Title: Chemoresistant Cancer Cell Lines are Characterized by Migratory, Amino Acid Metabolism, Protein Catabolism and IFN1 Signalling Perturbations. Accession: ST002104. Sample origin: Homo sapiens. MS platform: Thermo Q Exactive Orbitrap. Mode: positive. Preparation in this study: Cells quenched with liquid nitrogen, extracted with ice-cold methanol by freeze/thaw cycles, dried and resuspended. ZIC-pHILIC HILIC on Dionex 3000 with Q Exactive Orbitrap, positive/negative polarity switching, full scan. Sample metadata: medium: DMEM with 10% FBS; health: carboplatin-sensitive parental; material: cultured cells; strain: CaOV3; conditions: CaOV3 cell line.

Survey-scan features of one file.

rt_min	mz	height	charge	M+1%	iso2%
0.20	144.9665	1.2e6	-	-	-
0.22	145.0009	3.7e6	-	-	-
0.29	144.9599	3.1e6	-	-	-
0.44	145.0049	1.4e6	-	-	-
0.56	145.0014	3.3e6	-	-	-
0.56	144.9594	2.1e6	-	-	-
0.56	147.0009	1.4e6	-	-	-
0.59	144.9664	1.7e6	-	-	-
0.63	145.0054	2.6e6	-	-	-
0.66	144.9626	2.0e6	-	-	-
0.66	146.9624	1.0e6	-	-	-
0.82	144.9597	1.6e6	-	-	-
0.91	453.8457	2.0e6	-	-	-
0.98	144.9622	2.1e6	-	-	-
1.10	145.0075	1.1e6	-	-	-
1.23	144.9637	1.9e6	-	-	-
1.28	145.0041	2.4e6	-	-	-
1.28	147.0031	1.0e6	-	-	-
1.40	330.1237	1.2e6	-	-	-
1.42	145.0261	1.1e6	-	-	-
1.48	144.9606	1.7e6	-	-	-
1.51	242.8806	1.4e6	-	-	-
1.55	144.9663	1.6e6	-	-	-
1.58	145.0032	3.0e6	-	-	-
1.58	144.9646	2.2e6	-	-	-
1.58	147.0018	1.3e6	-	-	-
1.58	146.9604	1.0e6	-	-	-
1.70	146.9961	9.4e5	-	-	-
1.87	145.0060	2.3e6	-	-	-
1.95	145.0294	1.2e6	-	-	-
1.96	145.0015	2.9e6	-	-	-
1.96	144.9597	2.5e6	-	-	-
1.96	147.0002	1.3e6	-	-	-
1.96	146.9574	1.2e6	-	-	-
2.02	145.0255	9.8e5	-	-	-
2.07	144.9663	1.8e6	-	-	-
2.07	144.9354	1.4e6	-	-	-
2.13	145.0061	1.6e6	-	-	-
2.18	701.4926	1.0e6	-	-	-
2.42	146.9682	1.1e6	-	-	-
2.45	145.0042	3.4e6	-	-	-
2.45	144.9617	2.5e6	-	-	-
2.45	147.0026	1.6e6	-	-	-
2.45	146.9614	1.2e6	-	-	-
2.47	374.2364	9.4e5	-	-	-
2.48	144.9728	2.3e6	-	-	-
2.54	475.3259	1.8e6	-	-	-
2.57	145.0011	2.6e6	-	-	-
2.57	144.9667	1.6e6	-	-	-
2.57	147.0000	1.2e6	-	-	-
2.66	144.9631	2.6e6	-	-	-
2.66	141.1136	1.6e6	-	-	-
2.66	146.9962	1.1e6	-	-	-
2.72	146.9682	1.0e6	-	-	-
2.78	144.9730	2.2e6	-	-	-
2.89	145.0040	2.7e6	-	-	-
2.89	146.9612	1.1e6	-	-	-
2.97	680.5742	1.1e6	-	-	-
2.97	771.5078	9.3e5	-	-	-
2.98	682.5739	1.6e6	-	-	-
2.98	589.6457	1.5e6	-	-	-
3.00	862.5581	4.5e6	1	44	-
3.00	860.5427	4.1e6	1	54	-
3.00	520.3561	2.0e6	-	-	-
3.00	805.4532	1.2e6	1	73	-
3.00	890.5924	1.2e6	1	69	-
3.01	886.5646	5.3e6	1	59	-
3.01	814.5586	5.0e6	1	49	-
3.01	864.5732	4.6e6	1	54	-
3.01	836.5418	4.4e6	1	55	-
3.01	816.5754	3.5e6	1	55	-
3.01	812.5421	3.1e6	1	52	-
3.03	570.4731	5.7e6	1	33	-
3.03	766.5583	5.3e6	1	36	-
3.03	790.5571	4.5e6	1	48	-
3.03	792.5746	4.3e6	-	-	-
3.03	788.5422	4.1e6	1	57	-
3.03	930.6047	3.5e6	1	48	-
3.03	764.5415	3.5e6	1	42	-
3.03	952.5887	2.2e6	1	56	-
3.03	818.5906	2.1e6	1	64	-
3.03	810.5257	2.1e6	1	53	-
3.03	786.5258	1.7e6	1	37	-
3.03	760.5123	1.6e6	1	37	-
3.03	936.5869	1.5e6	1	73	-
3.03	738.5287	1.5e6	1	63	-
3.03	677.4177	1.2e6	-	-	-
3.03	575.3521	1.1e6	-	-	-
3.03	553.4482	9.9e5	-	-	-
3.04	906.6054	7.1e6	1	43	21
3.04	928.5899	5.4e6	1	54	-
3.04	902.5744	5.1e6	1	52	-
3.04	912.5953	5.0e6	1	56	-
3.04	878.5737	3.9e6	1	54	-
3.04	880.5878	3.8e6	1	46	19
3.04	577.3670	3.4e6	1	35	-
3.04	762.5259	2.5e6	1	45	-
3.04	926.5753	2.4e6	-	-	-
3.04	876.5588	1.7e6	1	67	-
3.04	566.3035	1.6e6	1	36	-
